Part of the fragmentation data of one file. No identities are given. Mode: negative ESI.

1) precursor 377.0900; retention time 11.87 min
mz 215.019 intensity 8.8 | mz 341.186 intensity 100.0

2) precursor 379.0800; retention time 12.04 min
mz 217.004 intensity 9.2 | mz 341.147 intensity 100.0 | mz 342.152 intensity 25.8 | mz 343.255 intensity 10.2

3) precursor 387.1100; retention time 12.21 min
mz 341.161 intensity 100.0

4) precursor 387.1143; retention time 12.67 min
mz 259.117 intensity 4.3 | mz 341.224 intensity 100.0

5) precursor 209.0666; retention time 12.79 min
mz 85.019 intensity 9.8 | mz 86.977 intensity 13.8 | mz 97.059 intensity 3.0 | mz 98.925 intensity 4.6 | mz 110.979 intensity 12.2 | mz 114.843 intensity 2.1 | mz 128.915 intensity 100.0 | mz 141.017 intensity 10.0 | mz 158.928 intensity 50.2 | mz 191.050 intensity 2.8

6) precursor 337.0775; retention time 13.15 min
mz 156.981 intensity 2.0 | mz 209.189 intensity 2.5 | mz 247.063 intensity 2.2 | mz 277.108 intensity 100.0 | mz 319.071 intensity 2.4

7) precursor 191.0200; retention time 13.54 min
mz 110.895 intensity 100.0 | mz 128.982 intensity 2.6 | mz 172.988 intensity 24.4

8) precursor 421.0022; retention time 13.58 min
mz 190.987 intensity 100.0

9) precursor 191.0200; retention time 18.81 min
mz 110.897 intensity 100.0 | mz 128.963 intensity 2.9 | mz 172.905 intensity 19.5

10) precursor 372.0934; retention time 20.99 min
mz 230.984 intensity 3.5 | mz 249.030 intensity 100.0

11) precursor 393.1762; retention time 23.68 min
mz 160.998 intensity 2.5 | mz 347.264 intensity 100.0

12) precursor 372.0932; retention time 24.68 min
mz 249.076 intensity 100.0 | mz 250.058 intensity 22.8

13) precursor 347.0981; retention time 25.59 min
mz 301.147 intensity 100.0

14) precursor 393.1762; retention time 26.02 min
mz 160.973 intensity 3.8 | mz 347.262 intensity 100.0

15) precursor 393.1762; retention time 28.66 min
mz 178.967 intensity 19.4 | mz 347.176 intensity 100.0

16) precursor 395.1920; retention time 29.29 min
mz 348.339 intensity 11.1 | mz 349.230 intensity 100.0

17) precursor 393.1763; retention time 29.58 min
mz 143.073 intensity 3.8 | mz 161.012 intensity 5.8 | mz 179.001 intensity 38.7 | mz 347.114 intensity 100.0

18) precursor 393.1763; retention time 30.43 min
mz 161.047 intensity 2.7 | mz 347.164 intensity 100.0

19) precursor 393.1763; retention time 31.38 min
mz 178.989 intensity 5.6 | mz 347.138 intensity 100.0

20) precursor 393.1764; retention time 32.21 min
mz 178.948 intensity 7.6 | mz 347.161 intensity 100.0 | mz 348.289 intensity 26.6

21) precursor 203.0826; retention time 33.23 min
mz 116.019 intensity 33.8 | mz 141.988 intensity 11.6 | mz 159.074 intensity 100.0 | mz 173.074 intensity 3.3 | mz 186.083 intensity 10.6

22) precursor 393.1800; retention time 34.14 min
mz 347.194 intensity 100.0 | mz 373.201 intensity 6.2

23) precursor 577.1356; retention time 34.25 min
mz 245.121 intensity 3.3 | mz 273.113 intensity 2.3 | mz 287.121 intensity 7.0 | mz 289.186 intensity 21.5 | mz 299.207 intensity 5.6 | mz 407.172 intensity 53.5 | mz 425.179 intensity 100.0 | mz 451.168 intensity 26.4 | mz 559.296 intensity 10.0

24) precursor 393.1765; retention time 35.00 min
mz 178.953 intensity 5.1 | mz 347.190 intensity 100.0

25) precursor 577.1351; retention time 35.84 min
mz 245.107 intensity 3.5 | mz 273.207 intensity 2.3 | mz 287.228 intensity 6.4 | mz 289.143 intensity 18.4 | mz 290.193 intensity 2.9 | mz 299.147 intensity 6.0 | mz 407.194 intensity 43.5 | mz 408.195 intensity 10.0 | mz 425.167 intensity 100.0 | mz 426.106 intensity 18.2 | mz 451.147 intensity 29.1 | mz 452.206 intensity 6.1 | mz 559.213 intensity 9.7 | mz 560.225 intensity 3.2

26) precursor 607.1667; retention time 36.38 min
mz 239.086 intensity 2.3 | mz 240.064 intensity 6.5 | mz 255.116 intensity 4.3 | mz 256.140 intensity 2.3 | mz 283.111 intensity 6.5 | mz 284.052 intensity 11.9 | mz 285.064 intensity 2.1 | mz 299.118 intensity 100.0 | mz 300.104 intensity 17.0

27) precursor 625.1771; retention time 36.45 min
mz 273.132 intensity 10.7 | mz 284.114 intensity 29.4 | mz 285.239 intensity 5.7 | mz 299.107 intensity 100.0 | mz 300.159 intensity 21.3 | mz 317.110 intensity 16.9 | mz 457.289 intensity 4.5 | mz 475.290 intensity 45.2 | mz 476.265 intensity 13.8 | mz 501.222 intensity 52.2 | mz 502.249 intensity 21.4 | mz 581.242 intensity 4.7 | mz 607.308 intensity 18.6 | mz 608.245 intensity 11.2

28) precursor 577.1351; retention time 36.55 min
mz 245.150 intensity 2.6 | mz 287.105 intensity 7.1 | mz 289.173 intensity 20.4 | mz 299.155 intensity 6.3 | mz 407.189 intensity 56.0 | mz 425.184 intensity 100.0 | mz 451.180 intensity 29.0 | mz 559.284 intensity 11.0

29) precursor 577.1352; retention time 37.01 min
mz 245.116 intensity 2.7 | mz 287.163 intensity 6.4 | mz 289.185 intensity 18.5 | mz 299.173 intensity 4.7 | mz 407.164 intensity 48.8 | mz 425.155 intensity 100.0 | mz 451.163 intensity 25.1 | mz 500.394 intensity 3.4 | mz 531.359 intensity 3.0 | mz 559.279 intensity 7.7

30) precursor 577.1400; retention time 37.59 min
mz 245.183 intensity 2.5 | mz 287.200 intensity 6.1 | mz 289.154 intensity 15.7 | mz 299.196 intensity 4.8 | mz 407.184 intensity 48.0 | mz 425.138 intensity 100.0 | mz 451.261 intensity 24.1 | mz 500.437 intensity 2.0 | mz 559.361 intensity 6.9

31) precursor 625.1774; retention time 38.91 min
mz 231.119 intensity 3.2 | mz 273.177 intensity 8.4 | mz 284.112 intensity 27.7 | mz 299.125 intensity 100.0 | mz 317.218 intensity 17.1 | mz 457.272 intensity 3.2 | mz 475.259 intensity 53.1 | mz 501.223 intensity 68.7 | mz 578.374 intensity 3.8 | mz 581.210 intensity 4.7 | mz 607.307 intensity 37.5

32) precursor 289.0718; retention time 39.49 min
mz 125.028 intensity 3.0 | mz 164.989 intensity 3.6 | mz 179.052 intensity 10.3 | mz 203.081 intensity 5.5 | mz 205.080 intensity 32.3 | mz 227.189 intensity 2.1 | mz 231.133 intensity 6.8 | mz 245.109 intensity 100.0 | mz 247.127 intensity 5.4 | mz 271.168 intensity 3.9

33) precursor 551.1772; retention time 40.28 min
mz 193.046 intensity 11.0 | mz 235.138 intensity 3.4 | mz 239.039 intensity 6.9 | mz 389.114 intensity 86.9 | mz 429.411 intensity 3.4 | mz 430.516 intensity 5.5 | mz 431.290 intensity 16.0 | mz 442.869 intensity 4.6 | mz 461.017 intensity 49.9 | mz 491.033 intensity 100.0 | mz 505.269 intensity 5.1 | mz 507.311 intensity 12.7 | mz 521.106 intensity 3.4 | mz 533.141 intensity 14.3

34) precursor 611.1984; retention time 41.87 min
mz 208.074 intensity 2.0 | mz 223.066 intensity 15.5 | mz 225.056 intensity 3.7 | mz 401.337 intensity 2.1 | mz 436.413 intensity 5.4 | mz 449.117 intensity 100.0

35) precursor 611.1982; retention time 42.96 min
mz 195.084 intensity 3.1 | mz 208.068 intensity 6.5 | mz 223.045 intensity 63.6 | mz 225.183 intensity 9.8 | mz 449.054 intensity 100.0 | mz 491.420 intensity 2.1 | mz 551.178 intensity 3.8

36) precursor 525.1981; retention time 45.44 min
mz 179.052 intensity 100.0 | mz 297.243 intensity 2.8 | mz 323.208 intensity 8.4 | mz 341.146 intensity 92.8 | mz 479.243 intensity 2.4 | mz 481.229 intensity 5.6

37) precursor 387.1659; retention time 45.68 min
mz 112.905 intensity 2.5 | mz 119.048 intensity 2.3 | mz 121.015 intensity 6.3 | mz 130.935 intensity 2.8 | mz 143.000 intensity 4.6 | mz 155.058 intensity 2.6 | mz 160.989 intensity 9.2 | mz 164.953 intensity 3.3 | mz 179.061 intensity 2.3 | mz 221.073 intensity 4.2 | mz 301.101 intensity 6.8 | mz 327.277 intensity 59.8 | mz 345.309 intensity 100.0 | mz 369.185 intensity 3.6

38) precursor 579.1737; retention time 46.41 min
mz 203.126 intensity 15.9 | mz 245.092 intensity 100.0 | mz 288.860 intensity 38.7

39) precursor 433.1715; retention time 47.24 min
mz 270.286 intensity 2.6 | mz 357.232 intensity 3.4 | mz 372.241 intensity 100.0 | mz 373.254 intensity 12.6 | mz 390.335 intensity 11.0 | mz 414.320 intensity 24.7 | mz 415.354 intensity 3.7

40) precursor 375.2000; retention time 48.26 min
mz 150.022 intensity 13.2 | mz 151.080 intensity 9.8 | mz 165.018 intensity 65.9 | mz 191.112 intensity 6.0 | mz 209.126 intensity 100.0 | mz 315.185 intensity 23.2 | mz 357.259 intensity 5.3

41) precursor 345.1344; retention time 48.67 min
mz 109.030 intensity 2.7 | mz 120.917 intensity 12.4 | mz 164.982 intensity 100.0 | mz 179.057 intensity 57.1 | mz 223.108 intensity 3.5 | mz 235.297 intensity 2.1 | mz 327.153 intensity 13.5

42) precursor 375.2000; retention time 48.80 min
mz 120.930 intensity 10.9 | mz 136.939 intensity 13.6 | mz 151.038 intensity 5.2 | mz 165.005 intensity 100.0 | mz 177.034 intensity 6.1 | mz 194.193 intensity 17.0 | mz 195.075 intensity 43.8 | mz 209.069 intensity 82.9 | mz 223.170 intensity 8.2 | mz 235.114 intensity 3.2 | mz 315.221 intensity 26.4 | mz 343.139 intensity 4.6 | mz 357.177 intensity 52.1 | mz 360.122 intensity 4.9

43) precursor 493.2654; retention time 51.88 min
mz 331.206 intensity 17.1 | mz 349.210 intensity 18.9 | mz 391.175 intensity 12.4 | mz 431.103 intensity 3.2 | mz 433.379 intensity 2.5 | mz 447.239 intensity 100.0 | mz 449.277 intensity 5.2

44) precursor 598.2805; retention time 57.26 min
mz 179.019 intensity 11.1 | mz 210.051 intensity 11.7 | mz 236.118 intensity 2.4 | mz 254.184 intensity 69.3 | mz 272.176 intensity 100.0 | mz 325.307 intensity 8.1 | mz 413.362 intensity 2.7 | mz 469.375 intensity 50.1 | mz 536.389 intensity 2.7 | mz 580.378 intensity 78.6

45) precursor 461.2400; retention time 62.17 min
mz 187.100 intensity 3.7 | mz 309.277 intensity 2.2 | mz 326.212 intensity 2.3 | mz 341.212 intensity 33.5 | mz 386.292 intensity 3.5 | mz 401.213 intensity 100.0 | mz 446.310 intensity 9.6

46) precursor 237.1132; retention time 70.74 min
mz 175.068 intensity 100.0 | mz 193.084 intensity 35.9

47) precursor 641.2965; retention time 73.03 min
mz 430.286 intensity 5.6 | mz 489.565 intensity 5.6 | mz 490.317 intensity 8.6 | mz 521.339 intensity 27.0 | mz 522.356 intensity 10.0 | mz 529.300 intensity 39.9 | mz 530.341 intensity 13.1 | mz 554.289 intensity 6.1 | mz 572.182 intensity 10.2 | mz 581.340 intensity 100.0 | mz 582.381 intensity 40.6 | mz 583.354 intensity 6.9 | mz 609.461 intensity 6.2 | mz 623.389 intensity 9.6

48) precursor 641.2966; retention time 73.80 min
mz 430.301 intensity 6.7 | mz 475.363 intensity 4.4 | mz 490.309 intensity 5.7 | mz 521.378 intensity 23.6 | mz 522.385 intensity 8.8 | mz 529.303 intensity 33.3 | mz 530.313 intensity 10.8 | mz 554.342 intensity 4.3 | mz 572.228 intensity 5.1 | mz 581.388 intensity 100.0 | mz 582.384 intensity 44.7 | mz 583.333 intensity 5.2 | mz 623.388 intensity 8.2 | mz 626.336 intensity 5.2

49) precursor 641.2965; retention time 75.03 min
mz 267.289 intensity 9.9 | mz 293.271 intensity 9.2 | mz 319.245 intensity 35.2 | mz 471.386 intensity 16.8 | mz 489.333 intensity 6.9 | mz 521.374 intensity 32.5 | mz 531.295 intensity 33.3 | mz 549.426 intensity 6.6 | mz 581.382 intensity 100.0 | mz 583.447 intensity 11.2 | mz 591.413 intensity 53.6 | mz 609.432 intensity 11.4 | mz 613.432 intensity 7.2 | mz 623.423 intensity 6.5

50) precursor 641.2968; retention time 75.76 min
mz 267.199 intensity 10.1 | mz 293.251 intensity 9.7 | mz 319.285 intensity 33.2 | mz 320.372 intensity 8.9 | mz 471.308 intensity 11.4 | mz 521.352 intensity 25.8 | mz 522.359 intensity 9.3 | mz 531.349 intensity 27.1 | mz 532.362 intensity 10.7 | mz 581.388 intensity 100.0 | mz 582.363 intensity 39.6 | mz 583.381 intensity 8.8 | mz 591.340 intensity 34.4 | mz 592.344 intensity 14.5

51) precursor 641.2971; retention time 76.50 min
mz 217.186 intensity 4.9 | mz 413.221 intensity 25.3 | mz 430.385 intensity 6.9 | mz 473.283 intensity 12.9 | mz 475.406 intensity 6.6 | mz 490.274 intensity 7.5 | mz 521.248 intensity 21.5 | mz 531.336 intensity 4.8 | mz 580.594 intensity 15.1 | mz 581.386 intensity 100.0 | mz 609.473 intensity 5.6 | mz 613.470 intensity 5.4 | mz 623.300 intensity 12.0 | mz 626.453 intensity 6.7

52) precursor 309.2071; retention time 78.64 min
mz 199.142 intensity 3.1 | mz 200.160 intensity 2.9 | mz 211.221 intensity 2.5 | mz 247.254 intensity 44.1 | mz 273.190 intensity 6.7 | mz 291.248 intensity 100.0

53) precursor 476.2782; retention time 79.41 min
mz 279.329 intensity 100.0

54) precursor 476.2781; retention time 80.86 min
mz 196.006 intensity 2.1 | mz 279.262 intensity 100.0

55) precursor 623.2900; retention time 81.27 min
mz 256.157 intensity 4.5 | mz 271.294 intensity 6.1 | mz 351.297 intensity 28.2 | mz 439.291 intensity 10.1 | mz 471.485 intensity 8.0 | mz 485.450 intensity 4.7 | mz 503.352 intensity 62.8 | mz 531.382 intensity 12.0 | mz 545.434 intensity 4.9 | mz 563.327 intensity 100.0 | mz 581.404 intensity 4.3 | mz 587.506 intensity 4.9 | mz 591.376 intensity 13.8 | mz 605.327 intensity 36.9

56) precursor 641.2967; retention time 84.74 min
mz 369.195 intensity 3.5 | mz 429.233 intensity 11.9 | mz 430.292 intensity 6.0 | mz 490.178 intensity 100.0 | mz 491.271 intensity 13.3 | mz 581.430 intensity 4.1 | mz 609.497 intensity 3.4

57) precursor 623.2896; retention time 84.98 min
mz 385.216 intensity 2.5 | mz 402.207 intensity 2.0 | mz 403.131 intensity 2.1 | mz 471.429 intensity 6.3 | mz 488.288 intensity 2.4 | mz 503.337 intensity 38.5 | mz 531.206 intensity 2.6 | mz 548.257 intensity 14.2 | mz 563.305 intensity 100.0 | mz 579.305 intensity 3.3 | mz 581.325 intensity 7.1 | mz 591.490 intensity 5.2 | mz 605.415 intensity 6.5 | mz 608.406 intensity 32.9

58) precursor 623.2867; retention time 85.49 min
mz 335.289 intensity 2.5 | mz 471.401 intensity 4.3 | mz 488.363 intensity 4.5 | mz 503.333 intensity 41.7 | mz 531.394 intensity 2.3 | mz 547.892 intensity 2.1 | mz 548.509 intensity 8.8 | mz 563.400 intensity 100.0 | mz 581.297 intensity 4.2 | mz 591.562 intensity 2.8 | mz 595.170 intensity 2.1 | mz 605.480 intensity 4.3 | mz 608.363 intensity 27.3

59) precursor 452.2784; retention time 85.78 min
mz 255.253 intensity 100.0

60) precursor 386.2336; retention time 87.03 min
mz 298.248 intensity 4.6 | mz 306.267 intensity 3.5 | mz 322.318 intensity 18.0 | mz 324.321 intensity 73.0 | mz 356.286 intensity 100.0 | mz 357.299 intensity 33.0

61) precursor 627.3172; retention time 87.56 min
mz 202.174 intensity 2.5 | mz 217.066 intensity 15.6 | mz 353.180 intensity 28.1 | mz 413.159 intensity 100.0 | mz 473.080 intensity 17.0

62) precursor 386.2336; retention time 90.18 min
mz 180.076 intensity 2.2 | mz 282.352 intensity 22.4 | mz 298.363 intensity 18.6 | mz 300.160 intensity 23.3 | mz 306.373 intensity 4.4 | mz 322.275 intensity 46.9 | mz 324.330 intensity 61.6 | mz 340.380 intensity 7.9 | mz 356.278 intensity 100.0 | mz 368.360 intensity 2.7 | mz 371.344 intensity 3.3

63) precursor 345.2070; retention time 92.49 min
mz 134.001 intensity 10.6 | mz 148.996 intensity 38.3 | mz 159.968 intensity 15.4 | mz 173.080 intensity 2.8 | mz 174.978 intensity 72.4 | mz 176.130 intensity 5.3 | mz 191.072 intensity 9.6 | mz 195.141 intensity 15.0 | mz 246.251 intensity 3.2 | mz 261.281 intensity 23.3 | mz 303.274 intensity 2.6 | mz 330.242 intensity 100.0

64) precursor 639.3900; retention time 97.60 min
mz 383.235 intensity 18.3 | mz 465.403 intensity 5.3 | mz 483.332 intensity 45.2 | mz 521.372 intensity 13.6 | mz 539.368 intensity 100.0 | mz 621.411 intensity 28.5

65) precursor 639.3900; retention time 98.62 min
mz 327.229 intensity 3.0 | mz 483.334 intensity 7.1 | mz 539.445 intensity 56.5 | mz 621.431 intensity 100.0

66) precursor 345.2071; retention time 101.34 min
mz 134.040 intensity 31.0 | mz 148.983 intensity 95.2 | mz 160.021 intensity 14.0 | mz 173.052 intensity 2.7 | mz 175.005 intensity 72.8 | mz 176.047 intensity 4.6 | mz 191.122 intensity 14.5 | mz 195.103 intensity 35.9 | mz 246.274 intensity 3.2 | mz 261.235 intensity 25.1 | mz 327.190 intensity 5.3 | mz 330.243 intensity 100.0

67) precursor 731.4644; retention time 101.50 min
mz 282.276 intensity 61.9 | mz 319.257 intensity 62.0 | mz 411.416 intensity 41.6 | mz 424.436 intensity 10.9 | mz 425.444 intensity 5.8 | mz 437.462 intensity 3.7 | mz 509.466 intensity 24.1 | mz 551.601 intensity 21.9 | mz 561.448 intensity 100.0 | mz 686.812 intensity 17.4 | mz 687.519 intensity 55.1 | mz 699.621 intensity 37.9 | mz 712.455 intensity 3.3 | mz 713.585 intensity 15.8

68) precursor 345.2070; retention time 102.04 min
mz 134.050 intensity 26.7 | mz 149.034 intensity 88.3 | mz 150.042 intensity 9.9 | mz 159.971 intensity 16.8 | mz 174.997 intensity 87.7 | mz 176.099 intensity 16.1 | mz 191.061 intensity 14.3 | mz 195.122 intensity 35.9 | mz 196.221 intensity 5.3 | mz 246.218 intensity 3.7 | mz 261.220 intensity 30.5 | mz 262.201 intensity 5.3 | mz 330.232 intensity 100.0 | mz 331.234 intensity 27.3

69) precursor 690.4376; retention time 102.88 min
mz 282.337 intensity 7.7 | mz 319.349 intensity 23.6 | mz 370.290 intensity 14.4 | mz 450.489 intensity 15.9 | mz 492.496 intensity 6.1 | mz 502.364 intensity 28.4 | mz 503.372 intensity 10.1 | mz 628.535 intensity 100.0 | mz 629.554 intensity 48.7 | mz 646.437 intensity 5.1 | mz 660.462 intensity 76.8 | mz 661.552 intensity 32.6 | mz 672.430 intensity 41.1 | mz 673.394 intensity 17.6

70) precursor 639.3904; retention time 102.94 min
mz 327.273 intensity 2.4 | mz 469.249 intensity 2.0 | mz 481.496 intensity 2.0 | mz 525.472 intensity 3.0 | mz 539.454 intensity 75.0 | mz 540.440 intensity 31.0 | mz 621.488 intensity 100.0 | mz 622.474 intensity 51.7

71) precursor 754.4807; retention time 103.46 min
mz 595.593 intensity 2.7 | mz 639.533 intensity 100.0 | mz 640.529 intensity 41.5 | mz 667.624 intensity 2.3 | mz 710.571 intensity 21.5 | mz 711.655 intensity 17.3

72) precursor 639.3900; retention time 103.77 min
mz 341.182 intensity 2.0 | mz 342.265 intensity 2.2 | mz 424.406 intensity 3.1 | mz 441.328 intensity 4.6 | mz 442.291 intensity 12.9 | mz 443.410 intensity 13.2 | mz 539.417 intensity 100.0 | mz 594.627 intensity 3.2 | mz 595.557 intensity 4.4 | mz 620.547 intensity 7.0 | mz 621.471 intensity 79.5

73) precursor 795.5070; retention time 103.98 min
mz 680.511 intensity 100.0 | mz 748.510 intensity 4.2 | mz 749.511 intensity 3.0 | mz 750.618 intensity 2.4 | mz 751.570 intensity 3.8 | mz 777.709 intensity 4.9 | mz 778.587 intensity 7.9

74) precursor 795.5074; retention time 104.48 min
mz 679.950 intensity 9.3 | mz 680.646 intensity 100.0 | mz 731.146 intensity 2.1 | mz 748.600 intensity 2.0 | mz 750.587 intensity 2.6 | mz 751.627 intensity 2.8 | mz 778.328 intensity 77.3

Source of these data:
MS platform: LTQ-FT
